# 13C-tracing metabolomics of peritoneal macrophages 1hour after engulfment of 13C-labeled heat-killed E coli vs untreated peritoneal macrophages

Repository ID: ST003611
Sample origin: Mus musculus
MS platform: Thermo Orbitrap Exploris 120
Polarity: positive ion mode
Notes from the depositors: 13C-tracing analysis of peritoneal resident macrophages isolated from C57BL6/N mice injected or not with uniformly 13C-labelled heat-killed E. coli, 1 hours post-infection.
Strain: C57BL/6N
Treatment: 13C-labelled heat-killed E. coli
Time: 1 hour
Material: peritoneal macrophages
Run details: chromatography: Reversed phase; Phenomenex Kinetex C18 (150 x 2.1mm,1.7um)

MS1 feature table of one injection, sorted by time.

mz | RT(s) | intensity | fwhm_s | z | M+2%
140.118 | 145 | 1.8e5 | 2 | - | -
70.065 | 145 | 1.5e5 | 2 | - | -
353.139 | 145 | 1.5e5 | 1 | - | -
109.076 | 145 | 1.4e5 | 2 | - | -
101.108 | 145 | 1.4e5 | 7 | - | -
137.082 | 145 | 8.1e4 | 2 | - | -
443.240 | 145 | 7.7e4 | 4 | - | -
206.140 | 145 | 6.8e4 | 3 | - | -
784.077 | 145 | 6.2e4 | 18 | - | -
467.102 | 145 | 6.1e5 | 4 | 1 | 23
371.183 | 145 | 3.7e5 | 1 | - | -
445.120 | 145 | 3.1e5 | 4 | 1 | 20
835.667 | 145 | 2.4e5 | 56 | 1 | -
352.793 | 145 | 1.6e5 | 42 | - | -
762.505 | 145 | 1.1e5 | 18 | - | -
704.524 | 145 | 1.0e5 | 26 | - | -
807.069 | 145 | 5.8e4 | 5 | - | -
114.103 | 146 | 1.2e5 | 5 | - | -
177.113 | 146 | 1.0e5 | 3 | - | -
119.082 | 146 | 9.8e4 | 4 | - | -
195.174 | 146 | 8.6e4 | 2 | - | -
142.134 | 146 | 7.6e4 | 5 | - | -
384.325 | 146 | 7.1e4 | 11 | - | -
540.903 | 146 | 6.8e4 | 2 | - | -
488.367 | 146 | 6.7e4 | 4 | - | -
753.588 | 146 | 6.5e4 | 15 | - | -
771.487 | 146 | 6.4e4 | 1 | - | -
740.523 | 146 | 5.1e5 | 17 | 1 | -
554.371 | 146 | 2.6e5 | 3 | 2 | -
722.506 | 146 | 1.7e5 | 2 | 1 | -
727.461 | 146 | 9.4e4 | 2 | - | -
764.523 | 146 | 9.2e4 | 16 | - | -
299.258 | 146 | 8.6e4 | 5 | - | -
717.455 | 146 | 8.4e4 | 2 | - | -
551.894 | 146 | 6.9e5 | 3 | 2 | -
549.416 | 146 | 6.0e5 | 3 | 2 | -
683.435 | 146 | 1.4e5 | 2 | 1 | 36
678.479 | 147 | 2.3e5 | 2 | 1 | 15
770.061 | 147 | 6.5e4 | 16 | - | -
207.174 | 147 | 5.8e4 | 2 | - | -
634.453 | 147 | 3.2e5 | 2 | 1 | -
639.408 | 147 | 1.9e5 | 2 | 1 | -
448.291 | 147 | 1.7e5 | 2 | - | -
399.272 | 147 | 1.2e5 | 2 | - | -
355.245 | 147 | 9.1e4 | 2 | - | -
590.427 | 147 | 4.0e5 | 2 | 1 | -
595.382 | 147 | 2.7e5 | 1 | 1 | -
454.374 | 147 | 1.3e5 | 2 | - | -
399.358 | 148 | 1.6e5 | 3 | 1 | -
421.340 | 148 | 7.6e4 | 3 | - | -
361.271 | 148 | 5.8e4 | 1 | - | -
88.112 | 148 | 1.3e6 | 21 | - | -
546.400 | 148 | 3.7e5 | 2 | 1 | -
551.356 | 148 | 2.9e5 | 2 | 1 | -
532.358 | 148 | 2.8e5 | 3 | 2 | -
110.522 | 148 | 1.2e5 | 5 | - | -
529.881 | 148 | 6.5e5 | 3 | 2 | -
527.403 | 148 | 4.5e5 | 3 | 2 | -
783.069 | 148 | 1.0e5 | 25 | - | -
531.860 | 148 | 7.6e4 | 3 | - | -
507.329 | 148 | 4.5e5 | 2 | 1 | -
502.374 | 148 | 3.1e5 | 2 | 1 | -
302.215 | 148 | 2.1e5 | 2 | 1 | -
509.847 | 148 | 8.9e4 | 2 | - | -
533.361 | 148 | 7.1e4 | 3 | - | -
419.277 | 149 | 6.4e5 | 2 | 1 | -
463.303 | 149 | 5.8e5 | 2 | 1 | -
507.272 | 149 | 3.5e5 | 2 | 1 | -
458.348 | 149 | 3.4e5 | 2 | 1 | -
190.135 | 149 | 3.1e5 | 1 | 1 | -
414.321 | 149 | 2.5e5 | 2 | 1 | -
536.504 | 149 | 2.0e5 | 5 | 1 | -
705.590 | 149 | 1.1e5 | 2 | - | -
485.356 | 149 | 1.0e5 | 2 | - | -
507.369 | 149 | 1.0e5 | 2 | - | -
399.214 | 149 | 6.0e4 | 4 | - | -
375.251 | 149 | 2.9e5 | 2 | 1 | -
502.316 | 149 | 2.0e5 | 1 | - | -
214.216 | 149 | 1.7e5 | 1 | - | -
485.290 | 149 | 1.6e5 | 1 | - | -
530.348 | 149 | 1.5e5 | 1 | - | -
370.295 | 149 | 1.0e5 | 2 | - | -
498.400 | 149 | 6.9e4 | 1 | - | -
442.353 | 149 | 6.1e4 | 1 | - | -
487.833 | 149 | 1.5e5 | 2 | - | -
107.061 | 149 | 6.4e4 | 2 | - | -
443.298 | 149 | 5.8e4 | 2 | - | -
459.329 | 150 | 1.2e5 | 4 | - | -
468.298 | 150 | 1.0e5 | 2 | - | -
463.343 | 150 | 9.1e4 | 3 | - | -
415.303 | 150 | 5.0e5 | 2 | 1 | -
410.348 | 150 | 2.5e5 | 1 | - | -
465.820 | 150 | 1.5e5 | 2 | 2 | -
558.486 | 150 | 1.2e5 | 6 | - | -
463.844 | 150 | 8.9e4 | 1 | - | -
371.277 | 150 | 7.5e5 | 2 | 1 | -
340.394 | 150 | 3.7e5 | 4 | 1 | -
366.321 | 150 | 2.4e5 | 2 | 1 | -
445.120 | 150 | 2.0e5 | 2 | 1 | -
350.326 | 150 | 7.9e4 | 2 | - | -
